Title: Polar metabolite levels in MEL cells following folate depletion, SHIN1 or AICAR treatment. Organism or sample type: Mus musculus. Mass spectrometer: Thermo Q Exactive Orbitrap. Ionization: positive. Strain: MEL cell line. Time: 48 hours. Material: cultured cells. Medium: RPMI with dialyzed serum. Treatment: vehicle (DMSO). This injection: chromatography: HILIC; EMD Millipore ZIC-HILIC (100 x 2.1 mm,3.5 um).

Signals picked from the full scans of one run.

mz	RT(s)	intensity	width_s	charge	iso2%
301.067	693	3.4e5	48	1	-
86.060	693	3.1e5	173	-	-
180.087	695	1.2e6	102	-	-
263.088	695	8.6e5	10	1	-
252.993	695	6.7e5	30	-	-
181.009	695	6.5e5	30	-	-
394.092	695	6.1e5	14	1	-
537.100	695	5.3e5	14	1	-
291.083	695	3.1e5	13	-	-
482.998	695	2.9e5	25	1	-
208.046	695	2.8e5	94	-	-
437.098	696	8.5e5	10	1	-
361.088	696	4.3e5	13	1	-
279.083	698	2.5e5	22	-	-
351.067	700	8.0e5	12	1	-
323.069	702	1.0e6	13	2	-
645.132	702	3.9e5	16	1	-
344.109	704	8.7e5	12	1	-
362.063	704	7.7e5	10	1	-
308.109	704	3.4e5	15	1	-
267.119	707	2.3e5	37	-	-
165.088	707	2.2e5	44	-	-
238.038	709	3.9e5	12	-	-
172.024	709	3.5e5	16	-	-
359.107	709	2.6e5	8	2	-
262.051	711	9.1e5	43	1	7
373.105	711	7.6e5	11	2	-
358.099	711	4.1e5	10	2	-
285.072	711	3.2e5	12	1	-
355.610	711	2.3e5	10	2	-
746.100	711	2.1e5	14	-	-
467.997	712	3.6e5	11	-	-
277.103	713	1.5e6	14	1	1
309.586	713	4.5e5	13	-	-
454.098	713	4.3e5	11	1	6
298.570	713	2.3e5	11	2	-
231.044	713	2.1e5	16	-	-
484.117	715	9.1e5	13	1	8
259.093	715	3.7e5	14	1	-
146.165	716	1.2e6	28	-	-
123.041	716	8.3e5	44	1	16
195.025	716	6.0e5	14	-	-
275.568	716	3.6e5	10	-	-
618.165	716	3.5e5	14	-	-
84.045	716	3.2e5	11	-	-
651.113	716	2.9e5	14	-	-
346.072	717	3.5e5	11	2	-
311.084	718	9.1e5	11	-	-
590.090	718	4.6e5	14	-	-
641.151	718	4.2e5	14	1	-
89.107	718	4.1e5	18	-	-
72.081	718	3.4e5	25	-	-
657.125	718	2.9e5	18	-	-
471.219	720	2.4e5	15	-	-
375.224	721	2.7e5	12	-	-
263.088	723	1.7e6	10	1	-
245.077	723	5.8e5	14	-	-
188.116	723	4.4e5	12	2	-
556.138	723	2.7e5	12	-	-
278.573	724	4.4e5	10	2	-
308.091	725	1.9e6	35	-	-
249.072	725	9.1e5	12	-	-
380.076	725	4.9e5	8	1	-
321.093	725	3.8e5	13	1	-
352.088	725	3.1e5	13	1	-
322.070	725	2.4e5	9	-	-
331.078	726	4.2e5	10	1	-
194.085	727	5.5e5	165	-	-
201.040	727	4.7e5	14	-	-
244.191	727	2.1e5	212	-	-
520.973	728	2.2e5	14	1	18
524.957	730	7.3e5	13	1	20
320.055	730	6.9e5	8	1	-
444.032	730	6.4e5	31	1	-
499.004	730	4.1e5	12	1	-
190.035	730	3.5e5	76	-	-
97.992	730	3.3e5	70	-	-
243.027	730	3.2e5	16	-	-
563.950	730	2.4e5	14	-	-
312.093	730	2.1e5	12	-	-
547.973	731	1.7e6	12	1	13
523.973	731	1.1e6	14	1	11
436.103	731	6.9e5	12	1	-
338.342	732	1.6e6	183	1	4
276.196	732	9.3e5	216	-	-
193.035	732	9.0e5	12	-	-
139.003	732	6.1e5	12	-	-
175.024	732	5.7e5	12	-	-
147.029	732	5.1e5	12	-	-
129.018	732	4.3e5	12	-	-
362.072	732	3.8e5	14	1	-
366.067	732	2.9e5	10	1	-
310.201	732	2.6e5	122	-	-
441.099	732	2.6e5	9	1	-
364.099	732	2.3e5	9	-	-
225.072	732	2.3e5	74	-	-
698.973	732	2.2e5	12	-	-
139.018	732	2.1e5	93	-	-
274.041	733	3.4e5	13	1	15
256.031	734	8.7e5	13	1	13
297.057	734	6.7e5	14	1	14
407.044	735	2.2e5	10	1	-
230.990	736	6.9e5	14	-	-
362.986	736	4.1e5	16	-	-
104.071	741	1.6e6	96	-	-
369.250	741	7.0e5	21	1	1
364.203	742	2.1e5	13	2	-
116.071	743	1.6e6	21	1	-
133.097	743	1.0e6	19	1	-
128.107	743	6.3e5	392	-	-
115.087	743	4.2e5	19	-	-
606.086	743	3.8e5	14	1	-
112.051	743	3.0e5	16	-	-
353.004	745	2.2e5	14	1	-
202.647	746	9.2e5	19	2	-
185.129	746	4.0e5	16	2	-
189.135	746	4.0e5	19	-	-
179.129	746	3.9e5	21	2	-
378.058	747	3.5e5	12	1	-
505.961	749	1.8e6	14	1	16
522.989	749	2.4e5	12	1	-
357.250	750	8.6e5	23	1	-
301.067	750	3.5e5	12	1	-
546.989	750	3.2e5	13	1	10
527.942	750	2.9e5	14	-	-
234.077	753	1.1e6	90	-	-
112.051	753	4.0e5	63	-	-
229.119	753	2.7e5	30	-	-
161.129	757	1.8e6	21	1	3
392.083	757	1.7e6	15	1	-
144.102	757	6.0e5	19	-	-
414.065	757	4.1e5	15	1	2
261.121	759	2.2e5	77	-	-
156.077	760	4.6e5	85	-	-
165.088	764	2.2e5	83	-	-
255.098	767	5.9e5	39	1	-
129.139	767	4.0e5	27	-	-
243.158	767	3.6e5	19	2	-
328.058	774	1.4e6	12	1	5
177.033	774	5.1e5	16	-	-
231.044	774	2.2e5	14	-	-
336.056	777	2.1e5	16	1	-
177.087	781	8.0e5	25	1	-
467.109	785	1.6e6	10	-	-
250.038	785	7.4e5	9	-	-
405.010	785	2.2e5	12	1	-
468.112	787	2.7e5	10	-	-
563.979	788	1.3e6	15	1	-
545.966	788	8.0e5	13	1	20
289.140	788	4.3e5	27	-	-
586.995	788	2.5e5	16	1	-
562.995	788	2.2e5	15	-	-
152.057	791	3.6e5	18	-	-
334.077	793	2.6e5	13	-	-
250.051	794	2.4e5	33	-	-
455.082	796	1.3e6	12	1	3
147.113	805	1.5e6	18	1	-
216.632	806	5.2e5	18	2	-
714.894	806	4.9e5	43	-	-
135.088	806	3.0e5	18	-	-
136.100	806	2.6e5	16	-	-
366.215	806	2.4e5	14	1	-
130.087	808	7.1e5	18	-	-
714.811	808	5.1e5	33	-	-
90.095	808	4.2e5	18	-	-
659.748	808	4.0e5	28	-	-
612.911	808	2.5e5	12	-	-
154.124	809	6.1e5	16	-	-
659.672	809	2.6e5	24	-	-
612.839	809	2.2e5	10	-	-
659.903	811	3.3e5	33	-	-
779.520	812	2.8e5	22	-	-
779.337	812	2.4e5	9	-	-
483.104	814	2.4e5	13	-	-
714.560	818	6.6e5	18	-	-
659.826	818	4.0e5	33	-	-
612.767	818	2.4e5	24	-	-
714.644	820	7.8e5	16	-	-
714.477	820	4.6e5	10	-	-
659.671	821	3.6e5	15	-	-
659.980	821	3.2e5	12	-	-
612.695	821	2.8e5	16	-	-
612.981	821	2.3e5	6	-	-
175.107	821	2.2e5	19	-	-
175.110	823	5.0e5	21	-	-
779.428	823	3.5e5	10	-	-
612.839	823	2.9e5	7	-	-
779.884	823	2.4e5	9	-	-
779.610	824	3.6e5	12	-	-
612.910	824	2.5e5	7	-	-
175.128	827	7.1e5	7	-	-
714.979	827	3.9e5	15	-	-
175.111	828	1.1e6	10	-	-
70.065	828	4.7e5	10	-	-
714.728	830	7.8e5	33	-	-
158.093	831	1.3e6	25	1	-
386.207	831	1.3e6	18	1	-
175.112	831	1.3e6	12	-	-
203.223	831	7.0e5	22	-	-
177.123	831	6.3e5	25	1	-
175.056	831	3.3e5	15	-	-
129.114	831	3.0e5	9	-	-
857.469	831	2.5e5	12	-	-
245.113	834	3.1e5	28	-	-
185.119	834	2.3e5	12	-	-
359.239	834	2.2e5	9	1	-
197.101	836	1.4e6	19	1	-
116.071	836	8.9e5	28	-	-
349.231	836	5.9e5	10	1	-
371.213	836	3.8e5	11	-	-
779.703	836	3.1e5	10	-	-
396.215	836	2.9e5	13	-	-
207.109	836	2.8e5	21	-	-
219.109	836	2.8e5	19	-	-
157.109	836	2.2e5	24	-	-
138.106	837	8.9e5	22	-	-
112.087	837	8.7e5	22	-	-
145.109	837	5.5e5	18	-	-
184.130	837	5.0e5	24	-	-
219.083	837	4.9e5	21	-	-
129.114	837	4.3e5	6	-	-
779.609	837	4.1e5	7	-	-
174.088	837	3.9e5	26	-	-
173.104	837	3.0e5	19	-	-
184.124	839	1.7e6	24	-	-
146.093	839	2.2e5	74	-	-
175.112	840	1.0e6	12	-	-
175.130	840	4.2e5	10	-	-
481.088	840	2.3e5	14	-	-
136.103	842	4.5e5	21	-	-
287.244	843	1.3e6	51	1	1
175.182	843	2.2e5	10	-	-
336.056	845	2.6e5	14	1	-
270.148	846	2.2e5	46	-	-
144.126	852	2.7e5	6	-	-
188.176	852	2.7e5	119	-	-
252.163	880	3.9e5	24	-	-
72.081	885	1.8e6	212	-	-
159.169	886	2.8e5	64	-	-
147.077	927	2.1e5	81	-	-
172.134	934	2.4e5	442	-	-
119.082	940	5.4e5	42	-	-
152.048	942	8.9e5	224	-	-
89.108	955	1.9e6	120	-	-
163.072	993	1.0e6	159	-	-
75.055	1021	1.0e6	41	-	-
143.040	1023	3.5e5	174	-	-
105.066	1039	3.1e5	34	-	-
165.087	1050	1.1e6	30	1	-
250.051	1053	2.7e5	18	-	-
140.972	1057	4.8e5	44	-	-
162.929	1059	2.1e5	42	-	-
202.922	1061	3.7e5	39	-	-
166.975	1061	3.4e5	23	-	-
128.948	1064	1.5e6	16	-	-
186.944	1064	3.1e5	19	-	-
128.947	1066	6.3e5	16	-	-
212.033	1067	7.3e5	26	-	-
180.964	1067	3.6e5	40	-	-
128.958	1069	1.6e6	23	-	-
234.929	1069	3.6e5	11	-	-
917.767	1069	3.0e5	17	-	-
297.922	1069	2.9e5	17	-	-
292.908	1069	2.3e5	23	-	-
687.802	1070	4.2e5	16	-	-
655.833	1070	4.2e5	16	-	-
729.794	1070	3.2e5	16	-	-
554.815	1070	2.7e5	17	-	-
128.938	1070	2.2e5	17	-	-
128.949	1071	1.5e6	7	-	-
665.821	1071	8.3e5	14	-	-
656.803	1071	4.5e5	17	-	-
603.821	1071	4.1e5	16	-	-
886.767	1071	2.7e5	17	-	-
465.887	1071	2.4e5	21	-	-
102.974	1071	2.4e5	16	-	-
275.914	1072	1.5e6	24	-	-
354.896	1072	1.2e6	21	-	-
398.885	1072	8.9e5	21	-	-
382.879	1072	5.3e5	15	-	-
477.847	1072	3.8e5	14	-	-
212.936	1073	1.6e6	26	-	-
800.813	1073	1.1e6	20	-	-
393.864	1073	8.9e5	18	-	-
727.822	1073	8.0e5	16	-	-
685.830	1073	7.7e5	18	-	-
844.776	1073	7.2e5	17	-	-
519.840	1073	6.3e5	10	-	-
559.857	1073	6.3e5	18	-	-
561.829	1073	6.2e5	14	-	-
550.839	1073	6.0e5	16	-	-
780.803	1073	6.0e5	17	-	-
864.785	1073	5.4e5	13	-	-
833.786	1073	5.4e5	14	-	-
968.777	1073	5.2e5	17	-	-
811.804	1073	5.1e5	14	-	-
413.861	1073	5.0e5	13	2	-
875.777	1073	3.8e5	11	-	-
866.760	1073	3.6e5	13	-	-
937.778	1073	3.1e5	11	-	-
855.766	1073	3.0e5	10	-	-
771.784	1073	2.9e5	20	-	-
667.794	1073	2.9e5	17	-	-
286.928	1073	2.5e5	30	-	-
381.904	1073	2.3e5	10	-	-
378.880	1073	2.3e5	17	-	-
659.779	1073	2.2e5	11	-	-
320.905	1073	2.7e5	21	-	-
738.813	1074	1.7e6	18	1	-
782.776	1074	1.2e6	18	-	-
760.794	1074	1.2e6	17	-	-
236.922	1074	1.1e6	24	-	-
643.839	1074	1.0e6	14	-	-
601.848	1074	1.0e6	17	-	-
804.759	1074	9.7e5	20	-	-
698.767	1074	9.7e5	17	-	-
612.838	1074	7.9e5	16	-	-
539.848	1074	7.8e5	17	-	-
581.839	1074	7.7e5	18	-	-
674.839	1074	7.5e5	17	-	-
696.821	1074	7.5e5	16	-	-
623.830	1074	7.0e5	17	-	-
319.904	1074	6.2e5	23	-	-
528.857	1074	6.2e5	17	-	-
749.803	1074	4.9e5	16	-	-
466.842	1074	4.9e5	17	-	-
455.865	1074	4.4e5	14	-	-
360.879	1074	4.2e5	14	-	-
990.759	1074	3.7e5	20	-	-
583.811	1074	3.5e5	14	-	-
404.887	1074	3.5e5	14	-	-
802.785	1074	3.2e5	16	-	-
758.821	1074	2.9e5	17	-	-
91.717	1074	2.4e5	20	-	-
655.331	1074	2.4e5	7	-	-
475.874	1074	2.3e5	15	-	-
435.856	1074	9.6e5	16	-	-
466.857	1074	6.9e5	15	-	-
499.829	1074	5.9e5	15	-	-
420.868	1076	1.6e6	18	-	-
822.795	1076	1.5e6	16	-	-
720.776	1076	1.4e6	17	-	-
906.777	1076	1.2e6	17	-	-
764.739	1076	1.1e6	17	-	-
358.918	1076	9.4e5	21	-	-
884.795	1076	9.4e5	17	-	-
541.821	1076	8.5e5	14	-	-
826.741	1076	7.8e5	16	-	-
853.795	1076	5.5e5	14	-	-
634.820	1076	5.0e5	18	-	-
605.793	1076	4.8e5	17	-	-
718.803	1076	4.7e5	17	-	-
645.811	1076	3.8e5	14	-	-
813.777	1076	3.3e5	13	-	-
578.835	1076	3.2e5	16	-	-
950.740	1076	3.1e5	17	-	-
954.685	1076	3.1e5	18	-	-
673.807	1076	2.7e5	16	-	-
801.815	1076	2.4e5	7	-	-
870.703	1076	2.4e5	16	-	-
624.331	1076	2.2e5	7	-	-
781.304	1076	2.1e5	6	-	-
308.886	1076	2.1e5	14	-	-
694.848	1077	9.1e5	21	-	-
610.866	1077	8.8e5	18	-	-
769.812	1077	7.6e5	16	-	-
497.857	1077	7.4e5	16	-	-
742.758	1077	6.7e5	16	-	-
413.874	1077	5.8e5	14	-	-
928.760	1077	5.6e5	18	-	-
707.812	1077	5.3e5	16	-	-
791.795	1077	5.1e5	10	-	-
487.869	1077	4.9e5	13	-	-
778.830	1077	4.5e5	17	-	-
169.950	1077	4.3e5	26	-	-
274.898	1077	3.9e5	18	-	-
517.866	1077	3.9e5	14	-	-
594.803	1077	3.6e5	20	-	-
625.788	1077	3.3e5	13	-	-
442.901	1077	3.2e5	16	-	-
746.799	1077	3.2e5	11	-	-
593.833	1077	3.1e5	16	-	-
484.896	1077	3.1e5	13	-	-
932.704	1077	3.0e5	17	-	-
371.882	1077	2.5e5	9	-	-
298.922	1077	2.5e5	3	-	-
788.790	1077	2.2e5	10	-	-
403.886	1077	5.0e5	21	-	-
276.915	1078	1.0e6	21	-	-
128.992	1078	6.7e5	13	-	-
590.857	1078	6.2e5	16	-	-
589.826	1078	3.0e5	14	-	-
268.894	1078	3.0e5	10	-	-
170.951	1078	3.0e5	24	-	-
717.833	1078	2.9e5	16	-	-
620.825	1078	2.8e5	13	-	-
531.833	1078	2.6e5	16	-	-
128.968	1078	2.6e5	27	-	-
549.869	1078	2.5e5	17	-	-
444.874	1078	2.5e5	18	-	-
